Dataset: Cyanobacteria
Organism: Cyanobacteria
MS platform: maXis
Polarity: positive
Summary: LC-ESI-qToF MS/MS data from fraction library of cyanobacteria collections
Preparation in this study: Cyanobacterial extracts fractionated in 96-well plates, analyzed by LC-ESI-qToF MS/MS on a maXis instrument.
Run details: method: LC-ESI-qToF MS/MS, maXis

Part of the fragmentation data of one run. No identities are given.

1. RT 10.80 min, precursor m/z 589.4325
589.441, 100 | 360.248, 20 | 587.547, 20 | 184.887, 17 | 338.274, 15 | 158.966, 15 | 587.414, 13 | 362.915, 11 | 151.061, 10 | 586.441, 9 | 158.119, 9 | 388.874, 9 | 521.427, 9 | 185.884, 9 | 376.241, 9 | 345.217, 8 | 463.302, 8 | 587.332, 8 | 336.804, 8 | 142.060, 8 | 252.868, 8 | 554.371, 8 | 337.137, 7 | 556.322, 7 | 494.570, 7 | 352.896, 7 | 585.885, 7 | 524.816, 6.

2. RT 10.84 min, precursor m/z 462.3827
226.953, 100 | 158.967, 88 | 460.279, 32 | 423.152, 30 | 228.915, 29 | 252.907, 28 | 241.059, 28 | 326.882, 28 | 327.904, 25 | 377.877, 25 | 430.907, 24 | 460.397, 24 | 331.138, 23 | 52.051, 22 | 237.190, 22 | 294.928, 22 | 333.297, 22 | 460.795, 22 | 221.134, 21 | 277.893, 21 | 393.212, 21 | 234.188, 20 | 409.117, 20 | 428.743, 20 | 226.904, 19 | 363.929, 19 | 460.509, 18 | 459.376, 17.

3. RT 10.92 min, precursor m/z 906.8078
226.951, 100 | 634.875, 32 | 362.927, 24 | 566.893, 16 | 430.915, 15 | 904.566, 14 | 702.858, 13 | 123.119, 12 | 770.850, 12 | 240.265, 11 | 537.933, 11 | 228.956, 10 | 294.942, 10 | 367.888, 10 | 489.409, 9 | 702.974, 9 | 430.850, 9 | 793.728, 9 | 158.966, 9 | 505.792, 9 | 840.923, 9 | 494.256, 8 | 605.770, 8 | 661.811, 8 | 838.633, 8 | 838.864, 8 | 213.072, 8 | 553.415, 8.

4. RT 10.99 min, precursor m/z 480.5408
441.298, 100 | 226.948, 69 | 442.296, 58 | 270.320, 47 | 413.265, 45 | 256.269, 42 | 382.374, 42 | 113.138, 41 | 301.174, 40 | 464.989, 36 | 242.278, 34 | 256.292, 33 | 298.345, 33 | 228.265, 32 | 478.534, 28.

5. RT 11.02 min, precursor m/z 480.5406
441.293, 100 | 442.301, 27 | 243.938, 24 | 227.954, 19 | 302.312, 18 | 385.216, 17 | 478.111, 17 | 106.950, 17 | 256.266, 17 | 478.371, 17 | 368.873, 16 | 439.131, 16 | 464.290, 16 | 221.231, 16 | 445.263, 15 | 478.317, 15 | 284.323, 15 | 346.787, 15 | 280.190, 15 | 371.170, 15 | 413.495, 15 | 464.492, 15 | 182.807, 14 | 242.929, 14 | 390.335, 14.

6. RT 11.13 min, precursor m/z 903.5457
226.952, 100 | 661.298, 46 | 575.263, 45 | 362.923, 30 | 662.303, 24 | 576.266, 22 | 430.914, 19 | 663.303, 19 | 498.898, 19 | 547.263, 18 | 702.869, 16 | 431.920, 16 | 626.286, 15 | 459.212, 14 | 886.561, 13 | 340.936, 12 | 593.268, 12 | 608.269, 12 | 519.258, 11 | 604.285, 11 | 634.881, 11 | 294.938, 11 | 566.887, 11 | 283.329, 10 | 299.160, 10 | 338.277, 10 | 515.241, 10 | 467.343, 10.

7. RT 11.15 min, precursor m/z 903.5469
903.557, 100 | 226.951, 39 | 770.849, 24 | 661.304, 23 | 515.242, 23 | 702.869, 22 | 576.272, 21 | 662.307, 20 | 575.265, 20 | 430.922, 16 | 158.963, 13 | 565.250, 13 | 362.926, 13 | 634.872, 12 | 625.262, 12 | 616.454, 12 | 473.230, 11 | 547.280, 10 | 581.276, 9 | 566.881, 9 | 294.939, 9 | 242.927, 9 | 635.876, 9 | 494.559, 8 | 566.257, 8 | 606.232, 8 | 886.582, 8 | 654.676, 7.

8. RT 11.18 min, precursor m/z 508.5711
506.569, 100 | 132.984, 81 | 322.857, 81 | 364.328, 81 | 487.816, 81 | 241.038, 79 | 471.101, 79 | 137.129, 77 | 362.932, 77 | 371.171, 77 | 284.290, 74 | 123.117, 68 | 207.924, 68 | 226.956, 68 | 361.813, 68 | 374.865, 66.

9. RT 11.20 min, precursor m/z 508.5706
226.954, 100 | 325.832, 65 | 439.162, 59 | 287.025, 57 | 155.073, 54 | 247.176, 53 | 307.903, 52 | 256.251, 51 | 261.149, 51 | 290.797, 49 | 359.810, 49 | 434.407, 49 | 471.105, 49 | 378.284, 48 | 371.164, 47 | 442.987, 47 | 450.508, 47 | 461.405, 47 | 158.963, 46 | 254.283, 46 | 283.053, 46 | 379.434, 46 | 210.226, 45 | 273.142, 45 | 277.319, 45 | 392.892, 45 | 465.334, 45 | 440.163, 43.

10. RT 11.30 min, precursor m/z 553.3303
497.280, 100 | 498.283, 40 | 441.212, 9 | 499.283, 8 | 550.628, 7 | 226.955, 6 | 385.154, 6 | 442.223, 5 | 483.325, 5 | 464.513, 4 | 497.118, 4 | 500.273, 4 | 282.038, 4 | 309.125, 4 | 443.236, 4 | 453.520, 4 | 363.932, 3 | 352.904, 3 | 451.276, 3 | 497.207, 3 | 135.053, 3 | 181.064, 3 | 518.325, 3 | 497.908, 3 | 358.763, 3 | 392.185, 3 | 473.331, 3 | 550.550, 3.

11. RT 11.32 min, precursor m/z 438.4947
322.864, 100 | 284.300, 98 | 226.954, 95 | 243.954, 78 | 242.286, 76 | 186.892, 71 | 214.255, 71 | 167.082, 67 | 215.256, 64 | 371.158, 44.

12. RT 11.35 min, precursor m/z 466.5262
226.948, 100 | 464.535, 62 | 244.284, 36 | 216.099, 35 | 426.373, 34 | 242.287, 32 | 312.988, 32 | 329.041, 32 | 158.963, 31 | 215.249, 31 | 227.952, 26 | 243.294, 21 | 464.500, 21.

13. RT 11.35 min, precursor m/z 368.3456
282.318, 100 | 326.342, 92 | 327.349, 29 | 184.894, 24 | 308.339, 20 | 283.319, 19 | 301.186, 17 | 132.994, 15 | 101.065, 14 | 116.111, 13 | 366.157, 13 | 309.326, 10 | 235.142, 9 | 117.950, 9 | 301.158, 9 | 320.872, 9 | 258.279, 9 | 366.798, 9 | 328.350, 8 | 252.884, 8.

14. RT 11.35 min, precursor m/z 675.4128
673.885, 100 | 146.129, 75 | 235.197, 69 | 266.847, 65 | 259.281, 64 | 320.865, 60 | 403.333, 60 | 671.433, 57 | 235.132, 56 | 368.787, 56 | 655.591, 56 | 456.843, 55 | 472.368, 55 | 536.879, 55 | 673.519, 55 | 363.933, 53 | 459.011, 53 | 192.135, 52 | 200.956, 52 | 538.485, 51 | 582.881, 51 | 670.737, 51 | 672.530, 51 | 376.258, 49 | 430.920, 49 | 107.966, 48 | 264.926, 48 | 671.629, 48.

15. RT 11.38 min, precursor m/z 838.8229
226.952, 100 | 362.926, 33 | 702.866, 26 | 566.889, 25 | 634.875, 23 | 770.838, 16 | 294.940, 15 | 228.953, 13 | 703.870, 13 | 837.027, 11 | 568.942, 11 | 430.920, 10 | 364.936, 9 | 669.179, 9 | 702.674, 9 | 838.833, 9 | 114.960, 8 | 365.818, 8 | 608.871, 8 | 305.164, 8 | 567.890, 8 | 158.965, 8 | 295.113, 8 | 704.891, 7 | 538.322, 7 | 540.888, 7 | 626.505, 7 | 293.208, 7.

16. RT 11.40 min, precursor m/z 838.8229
226.953, 100 | 566.891, 83 | 702.871, 59 | 430.913, 46 | 634.875, 40 | 498.905, 32 | 362.927, 28 | 770.846, 26 | 567.896, 17 | 158.965, 16 | 363.931, 14 | 431.916, 13 | 294.940, 12 | 703.893, 12 | 838.824, 12 | 701.910, 11 | 635.880, 11 | 835.371, 10 | 537.593, 10 | 606.796, 10 | 280.264, 10 | 227.054, 9 | 439.508, 9 | 568.903, 9 | 771.913, 9 | 422.989, 9 | 703.872, 9 | 301.168, 9.

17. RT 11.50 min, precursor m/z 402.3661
150.088, 100 | 133.989, 80 | 151.088, 79 | 200.952, 77 | 267.979, 73 | 252.872, 71 | 322.180, 62 | 132.082, 61 | 305.136, 61 | 361.252, 61 | 400.311, 61 | 133.085, 59 | 400.220, 59 | 310.001, 58 | 127.960, 55 | 269.836, 53 | 399.203, 49.

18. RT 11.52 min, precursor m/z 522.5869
520.434, 100 | 520.584, 35 | 270.243, 28 | 298.277, 27 | 270.316, 14 | 320.864, 13 | 520.319, 12 | 388.851, 11 | 226.954, 10 | 456.844, 10 | 184.892, 9 | 520.536, 7 | 252.876, 6 | 224.900, 5 | 483.319, 5 | 317.919, 5 | 352.889, 5 | 277.177, 5 | 490.301, 5 | 520.645, 5 | 158.963, 5 | 322.868, 5 | 478.953, 5 | 520.263, 4 | 488.834, 4 | 182.896, 4 | 519.561, 4 | 227.964, 4.

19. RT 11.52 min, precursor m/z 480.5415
146.117, 100 | 242.279, 95 | 353.155, 88 | 269.131, 86 | 439.142, 86 | 477.121, 86 | 410.165, 84 | 284.330, 81 | 439.012, 81.

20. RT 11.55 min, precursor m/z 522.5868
520.432, 100 | 298.272, 26 | 270.242, 20 | 520.580, 19 | 388.854, 10 | 320.865, 10 | 270.320, 8 | 252.900, 8 | 226.949, 7 | 520.816, 7 | 370.381, 7 | 208.914, 6 | 393.329, 6 | 325.166, 6 | 104.144, 6 | 213.205, 6 | 482.988, 6 | 184.884, 6 | 420.902, 6 | 362.941, 5 | 517.016, 5 | 520.370, 5 | 519.454, 5 | 290.155, 5 | 295.714, 5 | 226.253, 5 | 362.915, 5 | 507.000, 5.

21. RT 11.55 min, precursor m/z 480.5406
242.281, 100 | 256.292, 57 | 441.131, 57 | 445.792, 57 | 478.297, 57 | 411.098, 54 | 242.922, 52 | 190.969, 46 | 286.306, 46 | 312.072, 46 | 336.935, 46 | 478.441, 46 | 478.493, 46 | 478.536, 46 | 158.965, 38 | 441.290, 33.

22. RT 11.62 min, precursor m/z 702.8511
430.914, 100 | 226.952, 94 | 498.902, 38 | 158.966, 35 | 362.928, 26 | 294.936, 16 | 566.906, 12 | 431.931, 12 | 228.968, 11 | 460.268, 11 | 699.584, 10 | 528.796, 10 | 634.886, 9 | 648.474, 9 | 428.314, 9 | 321.228, 9 | 241.044, 9 | 700.481, 9 | 670.689, 8 | 200.951, 8 | 451.928, 8 | 568.538, 8 | 699.984, 8 | 363.929, 8 | 445.289, 7 | 568.823, 7 | 684.996, 7 | 334.242, 7.

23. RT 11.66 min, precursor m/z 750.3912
709.383, 100 | 710.385, 59 | 711.379, 37 | 712.383, 17 | 430.913, 12 | 494.561, 10 | 695.359, 9 | 226.944, 8 | 447.904, 8 | 746.850, 7 | 107.967, 7 | 278.923, 6 | 420.295, 6 | 156.987, 6 | 175.957, 6 | 295.147, 6 | 716.939, 6 | 158.969, 5 | 701.942, 5 | 228.953, 5 | 515.503, 5 | 256.962, 5 | 422.895, 5 | 747.501, 5 | 747.856, 5 | 748.846, 5 | 371.893, 5 | 578.875, 5.

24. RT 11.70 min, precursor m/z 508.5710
508.577, 100 | 506.554, 23 | 362.922, 14 | 141.063, 11 | 256.294, 10 | 506.373, 10 | 255.284, 10 | 464.521, 10 | 212.230, 9 | 506.476, 9 | 439.161, 8 | 506.771, 8 | 430.911, 8 | 447.908, 8 | 320.820, 8 | 226.948, 7 | 451.786, 6.

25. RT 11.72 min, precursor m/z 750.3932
709.377, 100 | 711.378, 44 | 710.380, 42 | 712.380, 17 | 713.385, 7 | 694.345, 6 | 226.951, 4 | 695.345, 3 | 746.833, 3 | 693.343, 2 | 474.929, 2.

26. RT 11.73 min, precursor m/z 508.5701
226.951, 100 | 506.618, 90 | 464.518, 85 | 506.566, 85 | 453.790, 83 | 208.997, 81 | 505.517, 78 | 506.554, 78 | 505.811, 73 | 318.802, 71 | 471.794, 71 | 474.317, 69 | 268.302, 68 | 498.907, 68 | 256.261, 66 | 466.775, 66 | 362.925, 64 | 440.157, 64 | 371.093, 63 | 506.333, 63 | 373.162, 61 | 158.960, 59.

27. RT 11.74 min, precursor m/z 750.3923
709.381, 100 | 711.382, 45 | 710.385, 40 | 712.384, 16 | 693.347, 4 | 713.385, 4.

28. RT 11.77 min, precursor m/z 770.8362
226.952, 100 | 430.914, 32 | 473.081, 26 | 158.967, 24 | 362.930, 24 | 566.889, 23 | 498.908, 20 | 360.965, 14 | 227.957, 11 | 417.016, 11 | 345.161, 10 | 634.884, 10 | 474.071, 10 | 702.866, 10 | 119.085, 8 | 289.096, 8 | 495.586, 7 | 228.966, 7 | 147.122, 7 | 570.877, 7 | 90.986, 7 | 409.154, 7 | 431.907, 7 | 480.339, 7 | 162.012, 6 | 340.990, 6 | 161.136, 6 | 494.581, 6.

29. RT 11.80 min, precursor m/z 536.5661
534.567, 100 | 378.927, 84 | 471.790, 83 | 520.577, 81 | 284.295, 79 | 107.963, 78 | 256.266, 71 | 489.800, 68 | 111.117, 67 | 158.961, 67 | 211.171, 67 | 234.995, 65 | 282.287, 65 | 285.314, 65 | 264.939, 63 | 281.238, 63 | 493.280, 63 | 495.333, 63 | 398.995, 62 | 226.943, 60 | 265.963, 60 | 286.314, 60 | 299.313, 59 | 401.937, 59 | 254.281, 56 | 320.868, 56 | 472.891, 56 | 534.362, 54.

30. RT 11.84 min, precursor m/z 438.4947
371.167, 100 | 240.270, 62 | 372.159, 60 | 198.993, 58 | 243.949, 58 | 346.815, 58 | 214.248, 56 | 260.192, 56 | 282.160, 56 | 304.981, 54 | 436.203, 54 | 242.290, 53 | 369.005, 51 | 321.866, 50 | 282.957, 49 | 301.221, 49 | 226.950, 47 | 355.156, 47 | 146.118, 45 | 372.957, 31.

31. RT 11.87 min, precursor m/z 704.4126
430.916, 100 | 362.931, 37 | 226.954, 36 | 158.965, 18 | 498.905, 18 | 566.890, 17 | 345.163, 12 | 294.939, 8 | 401.226, 8 | 289.101, 6 | 417.216, 6 | 402.232, 6 | 634.876, 6 | 701.542, 6 | 290.109, 5 | 189.164, 4 | 702.906, 4 | 147.116, 4 | 346.167, 4 | 702.868, 4 | 432.926, 4 | 305.077, 4 | 361.136, 4 | 227.957, 4 | 584.925, 4 | 347.172, 3 | 247.828, 3 | 702.545, 3.

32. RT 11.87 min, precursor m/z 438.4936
371.169, 100 | 301.228, 71 | 214.225, 64 | 181.162, 61 | 158.966, 56 | 242.254, 54 | 321.200, 54 | 301.971, 52 | 274.190, 51 | 369.154, 50 | 340.362, 46 | 436.234, 46 | 357.143, 45 | 395.288, 45 | 253.871, 44.

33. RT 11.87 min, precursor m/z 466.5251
398.996, 100 | 240.263, 87 | 451.355, 81 | 464.522, 79 | 242.284, 77 | 262.870, 77 | 158.969, 72 | 226.946, 72 | 268.306, 72 | 400.799, 72 | 463.362, 72 | 265.964, 70 | 352.812, 70 | 242.248, 68 | 464.936, 68.

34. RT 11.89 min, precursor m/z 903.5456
538.261, 100 | 625.268, 66 | 565.247, 55 | 503.248, 34 | 566.248, 33 | 537.248, 31 | 581.277, 28 | 539.262, 27 | 626.270, 26 | 607.257, 25 | 226.952, 23 | 606.251, 18 | 521.257, 17 | 885.554, 15 | 608.260, 15 | 634.882, 14 | 627.275, 13 | 504.251, 13 | 886.558, 13 | 362.930, 12 | 702.867, 10 | 567.253, 9 | 547.237, 9 | 566.889, 9 | 770.860, 8 | 575.267, 7 | 579.255, 7 | 158.963, 7.

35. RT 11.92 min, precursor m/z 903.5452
625.269, 100 | 565.247, 78 | 538.257, 65 | 626.269, 52 | 226.952, 51 | 539.261, 47 | 537.251, 45 | 521.254, 38 | 503.247, 36 | 607.255, 32 | 566.250, 31 | 504.250, 28 | 885.554, 18 | 575.262, 18 | 886.559, 15 | 606.247, 13 | 362.927, 12 | 581.272, 12 | 522.265, 11 | 634.876, 11 | 799.559, 10 | 702.870, 10 | 567.259, 10 | 540.264, 9 | 494.263, 9 | 582.271, 9 | 430.915, 8 | 661.308, 8.

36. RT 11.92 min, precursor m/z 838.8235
226.952, 100 | 566.892, 66 | 430.915, 57 | 158.965, 30 | 634.872, 27 | 362.930, 26 | 702.865, 22 | 770.860, 17 | 567.893, 12 | 703.858, 12 | 329.244, 11 | 242.933, 10 | 227.958, 10 | 464.357, 10 | 583.539, 10 | 115.075, 10 | 801.320, 10 | 498.900, 9 | 739.768, 9 | 294.940, 9 | 90.947, 9 | 277.181, 9 | 338.268, 9 | 634.809, 9 | 243.150, 8 | 301.152, 8 | 107.084, 8 | 499.911, 8.

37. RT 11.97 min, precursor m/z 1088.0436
494.565, 100 | 338.267, 38 | 1088.052, 28 | 226.952, 27 | 495.573, 27 | 158.117, 15 | 831.822, 13 | 430.905, 12 | 362.928, 12 | 1062.854, 11 | 719.857, 11 | 1043.644, 10 | 302.166, 10 | 338.325, 10 | 873.372, 9 | 497.588, 9 | 1055.773, 9 | 336.935, 9 | 420.878, 9 | 459.789, 9 | 516.749, 9 | 537.208, 9 | 361.241, 9 | 447.914, 9 | 360.258, 8 | 1016.249, 8 | 140.103, 8 | 379.910, 8.

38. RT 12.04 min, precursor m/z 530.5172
226.951, 100 | 158.965, 31 | 430.912, 22 | 362.924, 18 | 498.330, 8 | 251.143, 8 | 492.690, 7 | 414.710, 7 | 490.427, 7 | 528.548, 7 | 392.848, 7 | 120.990, 7 | 353.094, 7 | 496.320, 7 | 469.429, 6 | 294.954, 6 | 343.219, 6 | 468.912, 6 | 160.989, 6 | 464.376, 6 | 276.163, 6 | 431.813, 6 | 431.892, 6 | 454.474, 6 | 242.842, 5 | 294.927, 5 | 489.823, 5 | 526.334, 5.

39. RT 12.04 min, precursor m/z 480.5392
256.263, 100 | 468.881, 75 | 478.556, 65 | 270.317, 61 | 210.217, 60 | 226.942, 60 | 343.134, 58 | 276.951, 56 | 301.793, 51 | 345.169, 51 | 284.299, 50 | 478.276, 50 | 243.936, 47 | 477.494, 43.

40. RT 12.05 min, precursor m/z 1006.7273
226.951, 100 | 495.570, 36 | 362.927, 30 | 702.867, 29 | 430.914, 26 | 494.568, 25 | 634.870, 20 | 496.577, 17 | 498.894, 14 | 263.159, 12 | 870.766, 11 | 617.470, 11 | 524.903, 11 | 592.858, 10 | 770.858, 10 | 703.457, 10 | 811.784, 10 | 494.468, 10 | 560.767, 10 | 502.895, 9 | 589.886, 9 | 706.910, 9 | 381.285, 9 | 398.831, 9 | 547.256, 9 | 158.968, 9 | 184.882, 9 | 319.236, 9.

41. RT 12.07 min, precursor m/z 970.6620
226.951, 100 | 566.882, 32 | 466.535, 29 | 838.841, 28 | 362.926, 22 | 498.894, 18 | 519.361, 17 | 294.938, 16 | 431.904, 16 | 166.083, 15 | 430.913, 14 | 506.273, 14 | 702.852, 12 | 467.530, 12 | 153.172, 11 | 605.270, 11 | 694.444, 11 | 99.008, 10 | 692.372, 10 | 408.146, 10 | 604.285, 10 | 906.833, 10 | 578.293, 9 | 694.387, 9 | 634.879, 9 | 693.370, 9 | 839.081, 9 | 966.822, 9.

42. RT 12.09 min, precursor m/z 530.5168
226.951, 100 | 528.548, 39 | 158.961, 25 | 232.128, 16 | 156.991, 15 | 126.093, 13 | 227.955, 13 | 259.237, 13 | 528.322, 13 | 191.065, 13 | 527.339, 12 | 158.935, 11 | 200.956, 11 | 327.157, 11 | 372.405, 11 | 411.921, 11 | 362.921, 10 | 432.909, 10 | 525.152, 10 | 430.913, 10 | 527.553, 10.

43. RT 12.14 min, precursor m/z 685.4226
226.954, 100 | 497.274, 63 | 362.929, 49.

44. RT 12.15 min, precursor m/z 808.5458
146.118, 100 | 226.951, 24 | 147.119, 11 | 362.924, 10 | 158.962, 8 | 430.914, 7 | 806.611, 6 | 331.960, 5 | 112.992, 5 | 107.924, 5 | 110.995, 5 | 101.120, 5 | 146.088, 4 | 100.110, 4 | 530.544, 4 | 634.880, 4 | 280.193, 4 | 84.865, 4 | 132.072, 4 | 447.891, 4 | 634.981, 4 | 639.533, 4 | 431.904, 4 | 581.413, 4 | 303.122, 4 | 113.988, 4 | 795.758, 4 | 218.913, 3.

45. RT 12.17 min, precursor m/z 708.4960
708.504, 100 | 663.454, 60 | 495.264, 58 | 551.324, 36 | 439.202, 28 | 664.459, 27 | 496.272, 24 | 665.457, 19 | 226.955, 18 | 497.266, 14 | 607.388, 12 | 552.322, 12 | 608.385, 9 | 663.533, 9 | 440.202, 9 | 103.050, 7 | 705.525, 7 | 553.333, 7 | 642.414, 6 | 706.461, 6 | 608.480, 6 | 158.965, 5 | 380.255, 5 | 282.285, 5 | 302.176, 5 | 623.089, 5 | 242.925, 5 | 414.936, 5.

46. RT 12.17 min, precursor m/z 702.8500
430.913, 100 | 226.952, 56 | 158.965, 31 | 566.891, 30 | 362.928, 29 | 498.900, 29 | 431.916, 18 | 294.935, 14 | 634.872, 14 | 551.326, 12 | 227.949, 12 | 700.579, 12 | 495.266, 10 | 350.215, 10 | 187.162, 9 | 432.011, 9 | 232.899, 9 | 472.893, 9 | 699.571, 8 | 177.003, 8 | 161.019, 8 | 383.140, 7 | 466.530, 7 | 252.874, 7 | 346.252, 7 | 401.214, 7 | 418.258, 7 | 456.861, 7.

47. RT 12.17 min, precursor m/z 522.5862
522.594, 100 | 520.575, 9 | 184.888, 6 | 320.859, 6 | 270.316, 6 | 169.011, 4 | 430.952, 4 | 227.962, 4 | 331.836, 4 | 228.952, 3 | 242.290, 3 | 252.874, 3 | 408.455, 3 | 269.309, 3 | 506.529, 3 | 520.831, 3 | 444.359, 3 | 492.230, 3 | 498.916, 3 | 507.513, 3 | 226.951, 3.

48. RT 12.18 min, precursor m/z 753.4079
685.432, 100 | 686.435, 37 | 709.377, 24 | 711.379, 20 | 687.442, 17 | 226.949, 13 | 710.376, 13 | 712.370, 10 | 158.960, 8 | 749.511, 8 | 693.334, 7 | 688.454, 6 | 695.320, 5 | 257.069, 5 | 294.958, 5 | 430.922, 5 | 619.527, 5 | 676.502, 5 | 498.894, 4 | 243.934, 4 | 472.334, 4 | 333.070, 4 | 690.521, 4 | 325.291, 4 | 420.873, 4 | 317.048, 4 | 411.986, 4 | 484.436, 4.

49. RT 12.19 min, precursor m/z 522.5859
184.896, 100 | 388.849, 97 | 320.863, 89 | 254.297, 60 | 520.579, 59 | 270.339, 54 | 296.334, 54 | 270.241, 50 | 270.313, 50 | 354.891, 50 | 268.304, 49 | 488.321, 49 | 352.899, 47 | 519.326, 47 | 271.319, 46 | 388.951, 45 | 226.951, 44 | 216.922, 39.

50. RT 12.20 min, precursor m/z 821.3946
685.436, 100 | 686.437, 46 | 687.444, 27 | 226.954, 22 | 161.104, 14 | 163.124, 11 | 158.978, 9 | 685.619, 9 | 422.790, 9 | 515.908, 9 | 621.491, 8 | 157.097, 8 | 242.925, 8 | 160.134, 8 | 270.244, 8 | 488.831, 8 | 771.008, 7 | 342.872, 7 | 488.339, 7 | 727.510, 7 | 566.877, 7 | 162.128, 7 | 447.896, 7 | 164.146, 7 | 156.137, 7 | 437.177, 7 | 634.359, 6 | 685.700, 6.

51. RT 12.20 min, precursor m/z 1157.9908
494.564, 100 | 495.567, 58 | 226.950, 25 | 498.901, 17 | 430.913, 13 | 493.384, 13 | 496.572, 11 | 227.955, 8 | 463.805, 7 | 687.533, 7 | 501.351, 7 | 540.886, 7 | 417.979, 6 | 516.907, 6 | 624.790, 6 | 381.937, 6 | 449.253, 6 | 685.400, 6 | 1133.215, 6 | 616.712, 6 | 158.965, 6 | 379.902, 6 | 825.456, 6 | 906.827, 6 | 1085.947, 6 | 389.065, 6 | 451.314, 6 | 462.986, 6.
